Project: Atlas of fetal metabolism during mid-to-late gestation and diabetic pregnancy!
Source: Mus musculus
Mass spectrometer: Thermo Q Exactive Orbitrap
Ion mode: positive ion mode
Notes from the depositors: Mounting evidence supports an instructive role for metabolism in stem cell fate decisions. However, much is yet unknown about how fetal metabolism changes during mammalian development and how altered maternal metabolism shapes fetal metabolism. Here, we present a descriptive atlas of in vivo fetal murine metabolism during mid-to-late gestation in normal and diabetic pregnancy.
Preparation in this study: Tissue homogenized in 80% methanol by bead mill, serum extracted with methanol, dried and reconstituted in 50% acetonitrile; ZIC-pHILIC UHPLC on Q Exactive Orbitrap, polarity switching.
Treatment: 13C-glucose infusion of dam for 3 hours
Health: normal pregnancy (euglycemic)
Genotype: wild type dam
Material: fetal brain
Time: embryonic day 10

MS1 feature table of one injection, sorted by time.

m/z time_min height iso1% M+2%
212.1763 9.66 6.3e4 - -
348.0688 9.66 5.4e4 - -
180.0439 9.66 5.3e4 - -
551.9502 9.66 3.5e4 - -
188.1276 9.66 3.4e4 - -
576.0138 9.66 2.8e4 - -
281.1164 9.66 2.6e4 - -
212.3413 9.66 2.2e4 - -
643.9253 9.66 2.0e4 - -
200.0352 9.66 2.0e4 - -
195.9765 9.66 1.9e4 - -
647.9330 9.66 1.7e4 - -
750.0667 9.66 1.6e4 - -
284.0825 9.66 1.6e4 - -
264.0465 9.66 1.5e4 - -
347.1550 9.66 1.5e4 - -
621.8178 9.66 1.4e4 - -
136.0560 9.66 1.3e4 - -
828.2548 9.66 1.2e4 - -
142.1222 9.66 1.1e4 - -
375.1132 9.72 3.0e5 14 -
243.0733 9.72 2.3e5 - -
212.1284 9.72 1.7e5 - -
278.0626 9.72 1.3e5 29 17
261.0362 9.72 8.8e4 - -
212.0745 9.72 6.9e4 - -
212.1182 9.72 6.2e4 16 -
319.1123 9.72 6.0e4 - -
709.9325 9.72 4.7e4 - -
313.1743 9.72 4.2e4 - -
225.0153 9.72 4.2e4 - -
621.5674 9.72 4.1e4 - -
281.0726 9.72 2.6e4 - -
258.6619 9.72 2.5e4 - -
193.1329 9.72 2.1e4 - -
768.0308 9.72 1.8e4 - -
567.9678 9.72 1.8e4 - -
545.9562 9.72 1.6e4 - -
145.0968 9.72 1.5e4 - -
508.0327 9.72 1.3e4 - -
189.1480 9.72 1.0e4 - -
277.1981 9.72 1.0e4 - -
384.2195 9.72 1.0e4 - -
216.1225 9.72 9.4e3 - -
394.1878 9.72 9.3e3 - -
240.1701 9.72 8.4e3 - -
212.0589 9.78 1.6e5 8 -
529.9848 9.78 1.3e5 - -
277.1020 9.78 1.3e5 - -
744.0803 9.78 6.9e4 30 -
221.1485 9.78 4.7e4 - -
212.1378 9.78 4.5e4 - -
747.9057 9.78 3.1e4 - -
166.1069 9.78 3.0e4 - -
290.1446 9.78 2.8e4 - -
649.9289 9.78 2.8e4 - -
621.0658 9.78 2.4e4 - -
117.0698 9.78 1.9e4 - -
211.0347 9.78 1.9e4 - -
201.1117 9.78 1.2e4 - -
150.0758 9.78 1.2e4 - -
200.1276 9.78 1.0e4 - -
131.1176 9.83 1.4e5 11 13
212.0135 9.83 4.4e4 - -
351.0674 9.83 1.6e4 - -
828.0869 9.83 1.3e4 - -
195.0646 9.83 1.0e4 - -
284.1957 9.83 1.0e4 - -
136.0754 9.83 9.7e3 - -
265.0551 9.89 2.9e4 - -
298.1364 9.89 2.1e4 - -
146.0444 9.89 1.5e4 - -
139.0498 9.89 1.4e4 - -
211.8469 9.89 1.2e4 - -
253.1790 9.89 1.1e4 - -
134.0809 9.89 9.2e3 - -
408.1597 9.94 3.0e5 19 -
290.0972 9.94 1.5e5 10 -
631.1684 9.94 8.8e4 - -
343.0526 9.94 7.3e4 - -
475.2018 9.94 7.2e4 17 -
336.1389 9.94 6.1e4 - -
350.1543 9.94 3.3e4 - -
488.1621 9.94 3.3e4 - -
516.1842 9.94 3.3e4 - -
287.0862 9.94 2.7e4 - -
612.1792 9.94 2.0e4 - -
414.8823 9.94 1.3e4 - -
256.9269 9.94 1.2e4 - -
178.0580 9.94 1.1e4 - -
357.9326 9.94 1.1e4 - -
218.1494 9.94 9.3e3 - -
192.0497 9.99 1.9e5 - -
404.0240 9.99 1.1e5 16 -
142.9477 9.99 9.4e4 - -
538.1660 9.99 5.4e4 19 -
240.9242 9.99 4.6e4 - -
262.1382 9.99 3.7e4 - -
308.1078 9.99 3.5e4 - -
186.9998 9.99 2.4e4 - -
